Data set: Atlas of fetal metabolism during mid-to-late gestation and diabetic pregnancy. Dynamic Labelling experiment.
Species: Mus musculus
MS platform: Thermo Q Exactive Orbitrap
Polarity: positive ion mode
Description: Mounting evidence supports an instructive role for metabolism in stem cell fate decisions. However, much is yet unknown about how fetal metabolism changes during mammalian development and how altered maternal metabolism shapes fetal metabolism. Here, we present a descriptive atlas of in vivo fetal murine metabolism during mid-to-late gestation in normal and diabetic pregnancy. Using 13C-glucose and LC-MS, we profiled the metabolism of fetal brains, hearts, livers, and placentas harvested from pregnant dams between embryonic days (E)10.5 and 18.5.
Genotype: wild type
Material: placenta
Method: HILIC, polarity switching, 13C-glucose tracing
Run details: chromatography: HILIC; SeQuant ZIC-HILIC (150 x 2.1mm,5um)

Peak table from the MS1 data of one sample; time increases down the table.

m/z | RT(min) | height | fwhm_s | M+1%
506.9564 | 10.47 | 2.7e4 | 17 | -
102.1280 | 10.47 | 2.2e4 | 34 | -
528.9381 | 10.47 | 1.9e4 | 17 | -
502.0008 | 10.47 | 1.7e4 | 17 | -
550.9199 | 10.47 | 1.2e4 | 14 | -
246.9211 | 10.47 | 3.5e3 | 121 | -
186.1850 | 10.47 | 3.3e3 | 155 | -
304.8986 | 10.53 | 3.0e3 | 24 | -
253.1789 | 10.53 | 2.9e3 | 31 | -
99.0443 | 10.59 | 3.2e3 | 98 | -
284.2938 | 10.59 | 3.1e3 | 38 | -
205.1293 | 10.65 | 3.1e4 | 14 | -
537.0971 | 10.65 | 2.2e4 | 14 | -
111.0919 | 10.65 | 3.8e3 | 121 | -
87.0557 | 10.65 | 3.6e3 | 217 | -
182.1173 | 10.65 | 3.0e3 | 68 | -
120.0557 | 10.65 | 2.8e3 | 27 | -
217.0225 | 10.70 | 6.5e4 | 13 | -
258.9794 | 10.70 | 5.0e4 | 20 | 26
280.9612 | 10.70 | 2.9e4 | 20 | 27
483.9901 | 10.70 | 2.9e4 | 17 | -
154.9688 | 10.70 | 1.9e4 | 20 | -
218.0257 | 10.70 | 1.9e4 | 13 | -
252.9712 | 10.70 | 1.2e4 | 17 | -
320.9535 | 10.70 | 1.1e4 | 17 | -
240.0076 | 10.70 | 1.1e4 | 13 | -
210.0607 | 10.70 | 8.9e3 | 13 | -
505.9724 | 10.70 | 8.8e3 | 17 | -
289.9795 | 10.70 | 8.7e3 | 17 | -
378.9378 | 10.70 | 8.0e3 | 17 | -
356.9555 | 10.70 | 7.8e3 | 17 | -
274.9531 | 10.70 | 7.1e3 | 13 | -
448.0846 | 10.70 | 7.1e3 | 13 | -
147.0285 | 10.70 | 6.8e3 | 13 | -
132.9870 | 10.70 | 6.1e3 | 13 | -
386.9249 | 10.70 | 4.9e3 | 13 | -
277.0942 | 10.70 | 4.3e3 | 30 | -
97.0763 | 10.70 | 3.3e3 | 54 | -
286.2733 | 10.76 | 2.6e3 | 44 | -
109.0762 | 10.81 | 4.7e4 | 27 | -
341.0022 | 10.81 | 2.0e4 | 17 | -
138.0659 | 10.81 | 2.7e3 | 71 | -
170.0809 | 10.81 | 2.7e3 | 20 | -
193.1219 | 10.81 | 2.2e3 | 23 | -
322.9917 | 10.87 | 4.8e4 | 17 | 22
371.6033 | 10.87 | 3.0e4 | 13 | 34
742.1992 | 10.87 | 2.5e4 | 13 | -
362.9840 | 10.87 | 1.7e4 | 17 | -
328.0738 | 10.87 | 1.5e4 | 17 | -
306.0921 | 10.87 | 1.2e4 | 13 | -
329.0121 | 10.87 | 1.2e4 | 17 | -
326.0019 | 10.87 | 1.1e4 | 17 | -
384.9658 | 10.87 | 1.1e4 | 17 | -
406.9477 | 10.87 | 9.3e3 | 20 | -
263.0864 | 10.87 | 8.0e3 | 13 | -
148.0602 | 10.87 | 7.2e3 | 20 | -
269.9757 | 10.92 | 8.3e3 | 20 | -
292.0347 | 10.92 | 3.5e3 | 40 | -
327.0771 | 10.92 | 2.6e3 | 37 | -
124.0968 | 10.92 | 2.6e3 | 94 | -
266.9658 | 10.98 | 2.7e4 | 27 | -
288.9476 | 10.98 | 9.8e3 | 23 | -
186.1598 | 10.98 | 8.6e3 | 30 | -
310.9294 | 10.98 | 7.0e3 | 27 | -
332.9113 | 10.98 | 6.1e3 | 23 | -
292.8752 | 11.03 | 6.7e3 | 37 | -
158.1286 | 11.03 | 5.3e3 | 17 | -
130.9576 | 11.03 | 3.7e3 | 121 | -
214.1793 | 11.03 | 3.4e3 | 30 | -
204.1471 | 11.09 | 1.1e4 | 17 | -
244.9319 | 11.09 | 8.0e3 | 175 | -
933.8268 | 11.09 | 5.8e3 | 14 | -
161.1283 | 11.09 | 5.0e3 | 50 | -
398.8390 | 11.09 | 4.6e3 | 108 | -
85.0764 | 11.09 | 3.3e3 | 27 | -
156.0419 | 11.09 | 2.9e3 | 101 | -
253.1789 | 11.09 | 2.9e3 | 31 | -
72.0449 | 11.09 | 2.6e3 | 44 | -
406.2209 | 11.09 | 2.4e3 | 40 | -
153.0656 | 11.15 | 3.8e3 | 101 | -
78.9562 | 11.15 | 3.0e3 | 34 | -
346.8800 | 11.15 | 2.9e3 | 64 | -
279.1005 | 11.15 | 2.7e3 | 47 | -
306.8697 | 11.15 | 2.5e3 | 34 | -
291.1693 | 11.15 | 2.5e3 | 14 | -
388.2529 | 11.20 | 3.5e3 | 37 | -
318.9376 | 11.20 | 3.0e3 | 20 | -
208.9338 | 11.20 | 2.5e3 | 30 | -
301.1515 | 11.26 | 1.4e4 | 20 | -
444.2686 | 11.26 | 3.9e3 | 24 | -
140.0371 | 11.26 | 3.7e3 | 14 | -
344.2267 | 11.26 | 3.1e3 | 124 | -
459.6160 | 11.32 | 8.7e3 | 14 | -
250.0375 | 11.32 | 5.3e3 | 17 | -
163.1074 | 11.32 | 3.7e3 | 20 | -
369.0221 | 11.32 | 3.7e3 | 104 | -
156.9903 | 11.32 | 3.1e3 | 101 | -
187.0963 | 11.32 | 3.0e3 | 57 | -
152.0703 | 11.32 | 2.5e3 | 30 | -
115.0867 | 11.37 | 3.8e4 | 27 | -
155.0787 | 11.37 | 8.9e3 | 27 | -
177.0607 | 11.37 | 6.0e3 | 20 | -
105.0701 | 11.37 | 2.8e3 | 97 | -
463.1450 | 11.37 | 2.7e3 | 37 | -
151.0752 | 11.37 | 2.5e3 | 27 | -
405.0081 | 11.43 | 1.9e4 | 17 | -
184.8885 | 11.43 | 1.3e4 | 47 | -
279.6853 | 11.43 | 1.1e4 | 23 | 50
499.0784 | 11.43 | 8.7e3 | 13 | -
224.8806 | 11.43 | 7.8e3 | 44 | -
625.0035 | 11.43 | 6.7e3 | 13 | -
603.0211 | 11.43 | 6.6e3 | 13 | -
171.1094 | 11.43 | 4.4e3 | 47 | -
290.8523 | 11.43 | 3.4e3 | 33 | -
97.0400 | 11.43 | 3.0e3 | 20 | -
124.0869 | 11.43 | 3.0e3 | 94 | -
88.0219 | 11.43 | 2.5e3 | 44 | -
545.9783 | 11.49 | 1.8e4 | 20 | -
567.9599 | 11.49 | 1.6e4 | 13 | -
116.1070 | 11.49 | 9.2e3 | 34 | -
589.9416 | 11.49 | 8.8e3 | 13 | -
145.1332 | 11.49 | 6.7e3 | 23 | -
239.1129 | 11.49 | 5.9e3 | 17 | -
611.9234 | 11.49 | 4.1e3 | 13 | -
70.0657 | 11.49 | 3.0e3 | 20 | -
212.0602 | 11.49 | 2.7e3 | 20 | -
128.9484 | 11.54 | 3.2e3 | 104 | -
265.9176 | 11.54 | 3.1e3 | 71 | -
370.1848 | 11.54 | 3.1e3 | 50 | -
402.8812 | 11.54 | 3.0e3 | 37 | -
264.8885 | 11.59 | 6.2e3 | 124 | -
376.0164 | 11.59 | 4.2e3 | 111 | -
304.8808 | 11.59 | 3.2e3 | 47 | -
110.1047 | 11.59 | 2.8e3 | 97 | -
162.0758 | 11.59 | 2.7e3 | 67 | -
171.1201 | 11.59 | 2.1e3 | 20 | -
357.9884 | 11.65 | 7.7e3 | 101 | -
356.8547 | 11.65 | 6.7e3 | 91 | -
288.2272 | 11.65 | 6.3e3 | 14 | -
344.8906 | 11.65 | 3.7e3 | 111 | -
198.1233 | 11.65 | 2.7e3 | 43 | -
168.9457 | 11.70 | 3.9e4 | 131 | -
290.8832 | 11.70 | 1.1e4 | 114 | -
714.6411 | 11.70 | 8.4e3 | 37 | -
113.1092 | 11.70 | 6.7e3 | 123 | -
446.8451 | 11.70 | 6.3e3 | 98 | -
318.8991 | 11.70 | 5.9e3 | 94 | -
714.5575 | 11.70 | 4.7e3 | 27 | -
208.9385 | 11.70 | 4.2e3 | 104 | -
247.9640 | 11.70 | 2.6e3 | 20 | -
274.9094 | 11.76 | 5.1e4 | 117 | -
130.0861 | 11.76 | 4.8e4 | 20 | -
340.8810 | 11.76 | 2.3e4 | 111 | -
380.8735 | 11.76 | 1.1e4 | 104 | -
190.1567 | 11.76 | 9.8e3 | 17 | -
144.1380 | 11.76 | 9.2e3 | 27 | -
266.9138 | 11.76 | 9.0e3 | 165 | -
362.0220 | 11.76 | 8.5e3 | 118 | -
175.1438 | 11.76 | 5.0e3 | 14 | -
214.1794 | 11.76 | 3.5e3 | 24 | -
288.1433 | 11.76 | 2.6e3 | 30 | -
157.9882 | 11.76 | 2.6e3 | 24 | -
170.0809 | 11.76 | 2.3e3 | 47 | -
252.0244 | 11.82 | 1.5e4 | 362 | -
202.9333 | 11.82 | 5.0e3 | 111 | -
212.1639 | 11.82 | 3.9e3 | 208 | -
290.8522 | 11.82 | 3.6e3 | 40 | -
188.1281 | 11.82 | 3.2e3 | 37 | -
115.0503 | 11.82 | 2.4e3 | 50 | -
317.9961 | 11.88 | 7.3e3 | 118 | -
129.9567 | 11.88 | 5.5e3 | 165 | -
230.9159 | 11.88 | 4.6e3 | 155 | -
179.1062 | 11.88 | 3.5e3 | 30 | -
209.1535 | 11.88 | 3.4e3 | 81 | -
129.1273 | 11.88 | 3.0e3 | 77 | -
81.0452 | 11.88 | 2.9e3 | 104 | -
136.0867 | 11.88 | 2.9e3 | 20 | -
300.8839 | 11.88 | 2.8e3 | 50 | -
172.1692 | 11.88 | 2.8e3 | 60 | -
169.0968 | 11.88 | 2.4e3 | 33 | -
392.2859 | 11.88 | 2.2e3 | 34 | -
316.1872 | 11.93 | 4.6e3 | 91 | -
166.0860 | 11.93 | 3.7e3 | 47 | -
423.9596 | 11.93 | 3.3e3 | 101 | -
78.9561 | 11.93 | 2.7e3 | 27 | -
286.2731 | 11.93 | 2.2e3 | 20 | -
143.0700 | 11.99 | 3.6e3 | 64 | -
370.1845 | 11.99 | 2.9e3 | 30 | -
382.8755 | 11.99 | 2.8e3 | 87 | -
467.9857 | 11.99 | 2.7e3 | 60 | -
88.1125 | 12.04 | 2.5e4 | 27 | -
112.1084 | 12.04 | 1.1e4 | 97 | -
130.0320 | 12.04 | 3.2e3 | 34 | -
244.1324 | 12.04 | 2.6e3 | 20 | -
151.0750 | 12.04 | 2.3e3 | 17 | -
509.1935 | 12.10 | 4.9e3 | 20 | -
204.9126 | 12.10 | 3.1e3 | 101 | -
253.1789 | 12.10 | 2.6e3 | 34 | -
406.2208 | 12.10 | 2.5e3 | 64 | -
371.0225 | 12.10 | 2.4e3 | 27 | -
487.2117 | 12.15 | 1.6e4 | 27 | 19
369.1229 | 12.15 | 4.9e3 | 27 | -
304.8806 | 12.15 | 2.8e3 | 47 | -
249.1843 | 12.15 | 2.6e3 | 27 | -
231.1335 | 12.15 | 2.4e3 | 20 | -
144.1017 | 12.21 | 5.7e4 | 27 | -
325.1594 | 12.21 | 4.7e4 | 23 | 13
347.1413 | 12.21 | 1.6e4 | 27 | -
121.0284 | 12.21 | 3.0e3 | 40 | -
140.9588 | 12.27 | 5.6e3 | 141 | -
143.1176 | 12.27 | 5.0e3 | 13 | -
200.1278 | 12.27 | 2.6e3 | 33 | -
152.0704 | 12.27 | 2.6e3 | 27 | -
141.1271 | 12.27 | 2.3e3 | 24 | -
372.2150 | 12.32 | 2.1e4 | 20 | -
183.1099 | 12.32 | 1.8e4 | 20 | -
205.0919 | 12.32 | 1.6e4 | 20 | -
245.0839 | 12.32 | 5.6e3 | 13 | -
406.2014 | 12.32 | 5.0e3 | 168 | -
400.8552 | 12.32 | 4.1e3 | 74 | -
360.8630 | 12.32 | 4.0e3 | 77 | -
162.1252 | 12.32 | 3.9e3 | 13 | -
402.0143 | 12.32 | 3.7e3 | 91 | -
318.9377 | 12.32 | 3.6e3 | 74 | -
218.9359 | 12.32 | 3.1e3 | 61 | -
710.2169 | 12.32 | 3.1e3 | 14 | -
114.1278 | 12.32 | 3.1e3 | 40 | -
72.0449 | 12.32 | 3.0e3 | 57 | -
213.1841 | 12.32 | 2.7e3 | 24 | -
274.9932 | 12.32 | 2.6e3 | 47 | -
212.1171 | 12.32 | 2.4e3 | 17 | -
95.0607 | 12.38 | 5.3e4 | 37 | -
375.9358 | 12.38 | 4.3e3 | 61 | -
452.8788 | 12.38 | 3.0e3 | 27 | -
213.1479 | 12.38 | 2.3e3 | 24 | -
292.8752 | 12.43 | 7.6e3 | 47 | -
292.0346 | 12.43 | 4.3e3 | 47 | -
278.9022 | 12.43 | 3.3e3 | 101 | -
80.9483 | 12.43 | 3.2e3 | 24 | -
279.1005 | 12.43 | 3.0e3 | 54 | -
314.0165 | 12.43 | 2.7e3 | 34 | -
157.1333 | 12.43 | 2.5e3 | 20 | -
120.0556 | 12.43 | 2.2e3 | 30 | -
244.8697 | 12.49 | 3.5e3 | 34 | -
434.3330 | 12.49 | 2.6e3 | 30 | -
117.1023 | 12.55 | 1.8e4 | 30 | -
103.0868 | 12.55 | 6.0e3 | 23 | -
304.8985 | 12.55 | 4.9e3 | 114 | -
172.1692 | 12.55 | 3.1e3 | 20 | -
128.9584 | 12.55 | 2.7e3 | 27 | -
300.8966 | 12.60 | 5.4e3 | 71 | -
422.8640 | 12.60 | 4.1e3 | 80 | -
378.8994 | 12.60 | 3.0e3 | 24 | -
102.1280 | 12.60 | 2.9e3 | 27 | -
375.9016 | 12.60 | 2.5e3 | 50 | -
664.7833 | 12.66 | 1.5e4 | 37 | 70
112.1082 | 12.66 | 1.0e4 | 40 | -
335.1565 | 12.66 | 6.1e3 | 94 | -
202.0680 | 12.66 | 5.0e3 | 77 | -
378.8732 | 12.66 | 4.5e3 | 80 | -
221.0166 | 12.66 | 2.9e3 | 34 | -
246.9211 | 12.66 | 2.4e3 | 20 | -
366.0395 | 12.71 | 5.6e4 | 17 | -
304.0653 | 12.71 | 4.9e4 | 13 | -
388.0213 | 12.71 | 3.7e4 | 13 | -
286.0548 | 12.71 | 1.8e4 | 13 | -
410.0031 | 12.71 | 1.8e4 | 13 | -
431.9851 | 12.71 | 1.3e4 | 13 | -
311.9440 | 12.71 | 3.7e3 | 34 | -
206.1515 | 12.77 | 2.8e4 | 23 | -
112.0756 | 12.83 | 1.4e4 | 23 | -
232.0398 | 12.83 | 5.6e3 | 46 | -
354.9981 | 12.88 | 6.6e3 | 39 | -
209.1536 | 12.88 | 4.2e3 | 33 | -
202.6466 | 12.88 | 4.0e3 | 13 | -
113.1186 | 12.88 | 3.6e3 | 70 | -
611.0826 | 12.88 | 3.4e3 | 20 | -
168.1016 | 12.88 | 3.3e3 | 63 | -
291.1694 | 12.88 | 2.8e3 | 39 | -
527.2502 | 12.94 | 6.0e4 | 16 | 20
402.1634 | 12.94 | 4.8e4 | 20 | 12
207.0502 | 12.94 | 3.7e4 | 20 | -
213.0938 | 12.94 | 3.7e4 | 69 | -
191.1023 | 12.94 | 2.9e4 | 20 | -
112.0759 | 12.94 | 2.7e4 | 23 | -
465.1271 | 12.94 | 2.6e4 | 20 | -
311.0345 | 12.94 | 2.3e4 | 26 | -
423.1816 | 12.94 | 2.2e4 | 20 | -
385.0275 | 12.94 | 1.4e4 | 30 | -
479.1219 | 12.94 | 1.3e4 | 16 | -
289.0526 | 12.94 | 1.2e4 | 20 | -
363.0454 | 12.94 | 1.1e4 | 23 | -
307.0502 | 12.94 | 1.0e4 | 23 | -
111.0918 | 12.94 | 6.9e3 | 36 | -
212.0613 | 12.94 | 6.8e3 | 85 | -
191.0530 | 12.94 | 6.0e3 | 240 | -
85.0652 | 12.94 | 5.5e3 | 33 | -
347.0428 | 12.94 | 5.1e3 | 13 | -
269.0654 | 12.94 | 4.7e3 | 13 | -
314.1782 | 12.94 | 4.4e3 | 342 | -
133.0858 | 12.94 | 3.6e3 | 103 | -
279.1002 | 12.94 | 3.6e3 | 29 | -
452.3199 | 12.94 | 3.2e3 | 76 | -
96.0447 | 12.94 | 2.9e3 | 33 | -
212.0862 | 12.99 | 4.6e4 | 79 | -
399.1555 | 12.99 | 4.6e4 | 20 | 15
185.0684 | 12.99 | 3.6e4 | 16 | -
184.0899 | 12.99 | 2.9e4 | 23 | -
101.1076 | 12.99 | 2.3e4 | 20 | -
130.0807 | 12.99 | 2.2e4 | 13 | -
567.2420 | 12.99 | 1.2e4 | 13 | -
189.0811 | 12.99 | 1.1e4 | 16 | -
505.1191 | 12.99 | 1.1e4 | 20 | -
333.0165 | 12.99 | 1.1e4 | 30 | -
131.0832 | 12.99 | 9.8e3 | 17 | -
152.0678 | 12.99 | 9.5e3 | 23 | -
247.0424 | 12.99 | 9.4e3 | 26 | -
502.9967 | 12.99 | 9.4e3 | 23 | -
633.2132 | 12.99 | 8.4e3 | 13 | -
375.1368 | 12.99 | 8.0e3 | 13 | -
571.0902 | 12.99 | 7.9e3 | 20 | -
207.0918 | 12.99 | 7.0e3 | 26 | -
130.0795 | 12.99 | 6.2e3 | 23 | -
194.0796 | 12.99 | 4.5e3 | 20 | -
313.0140 | 12.99 | 4.4e3 | 23 | -
170.0917 | 12.99 | 4.2e3 | 46 | -
160.9667 | 12.99 | 3.9e3 | 20 | -
225.1841 | 12.99 | 3.6e3 | 37 | -
227.2003 | 12.99 | 3.5e3 | 23 | -
261.1588 | 12.99 | 3.4e3 | 30 | -
145.0969 | 12.99 | 3.3e3 | 86 | -
297.0401 | 13.05 | 3.8e4 | 30 | -
337.0323 | 13.05 | 2.9e4 | 36 | -
214.6464 | 13.05 | 1.6e4 | 23 | -
445.1635 | 13.05 | 1.4e4 | 53 | -
212.1143 | 13.05 | 8.7e3 | 36 | -
229.0735 | 13.05 | 8.2e3 | 23 | -
424.1451 | 13.05 | 8.0e3 | 26 | -
425.0195 | 13.05 | 8.0e3 | 23 | -
285.0686 | 13.05 | 6.7e3 | 26 | -
147.1027 | 13.05 | 6.2e3 | 16 | -
273.0677 | 13.05 | 5.1e3 | 13 | -
173.1363 | 13.05 | 5.1e3 | 712 | -
171.1006 | 13.05 | 5.1e3 | 76 | -
709.9321 | 13.05 | 5.0e3 | 36 | -
236.0806 | 13.05 | 4.7e3 | 103 | -
117.0910 | 13.05 | 4.4e3 | 581 | -
288.1433 | 13.05 | 3.6e3 | 40 | -
141.1020 | 13.05 | 3.2e3 | 130 | -
110.1046 | 13.05 | 3.1e3 | 59 | -
114.1278 | 13.05 | 2.8e3 | 20 | -
128.0705 | 13.10 | 2.7e4 | 43 | -
403.0040 | 13.10 | 1.4e4 | 36 | -
442.9962 | 13.10 | 5.9e3 | 36 | -
353.0058 | 13.10 | 5.2e3 | 20 | -
113.0904 | 13.10 | 5.0e3 | 95 | -
96.0640 | 13.10 | 4.9e3 | 735 | -
124.0967 | 13.10 | 3.1e3 | 60 | -
199.0959 | 13.15 | 3.3e3 | 129 | -
112.1162 | 13.21 | 9.8e3 | 228 | -
188.1282 | 13.21 | 3.9e3 | 89 | -
136.1119 | 13.21 | 3.7e3 | 197 | -
115.0503 | 13.21 | 3.2e3 | 30 | -
255.2309 | 13.21 | 2.7e3 | 36 | -
202.0681 | 13.26 | 4.2e3 | 20 | -
406.2014 | 13.26 | 4.0e3 | 16 | -
112.1081 | 13.32 | 1.1e4 | 109 | -
185.1280 | 13.32 | 9.8e3 | 26 | -
369.2482 | 13.32 | 9.7e3 | 20 | -
212.0747 | 13.32 | 4.5e3 | 33 | -
151.0750 | 13.32 | 2.7e3 | 20 | -
240.1700 | 13.37 | 3.8e3 | 43 | -
124.1121 | 13.37 | 3.4e3 | 217 | -
95.0607 | 13.43 | 6.1e4 | 95 | -
274.9094 | 13.43 | 3.5e4 | 189 | -
357.2484 | 13.43 | 3.1e4 | 23 | 20
186.9115 | 13.43 | 2.7e4 | 169 | -
174.1236 | 13.43 | 9.6e3 | 20 | -
129.9567 | 13.43 | 4.5e3 | 242 | -
204.9223 | 13.43 | 3.2e3 | 26 | -
93.0701 | 13.43 | 3.2e3 | 69 | -
208.9385 | 13.43 | 3.2e3 | 29 | -
234.9170 | 13.48 | 6.3e4 | 192 | -
175.1096 | 13.48 | 4.2e4 | 20 | -
179.1280 | 13.48 | 3.2e4 | 26 | 27
175.1249 | 13.48 | 2.5e4 | 26 | -
175.1072 | 13.48 | 1.8e4 | 23 | -
340.8809 | 13.48 | 1.6e4 | 142 | -
226.9037 | 13.48 | 1.5e4 | 155 | -
296.0506 | 13.48 | 1.3e4 | 379 | -
180.9036 | 13.48 | 6.5e3 | 86 | -
146.9253 | 13.48 | 5.5e3 | 209 | -
283.1741 | 13.48 | 4.9e3 | 435 | -
356.8545 | 13.48 | 4.4e3 | 46 | -
193.1581 | 13.48 | 4.3e3 | 145 | -
202.9331 | 13.48 | 4.2e3 | 162 | -
165.0907 | 13.48 | 4.2e3 | 29 | -
386.2054 | 13.53 | 5.1e4 | 23 | 14
130.0973 | 13.53 | 4.7e4 | 26 | 9
219.1082 | 13.53 | 1.3e4 | 19 | -
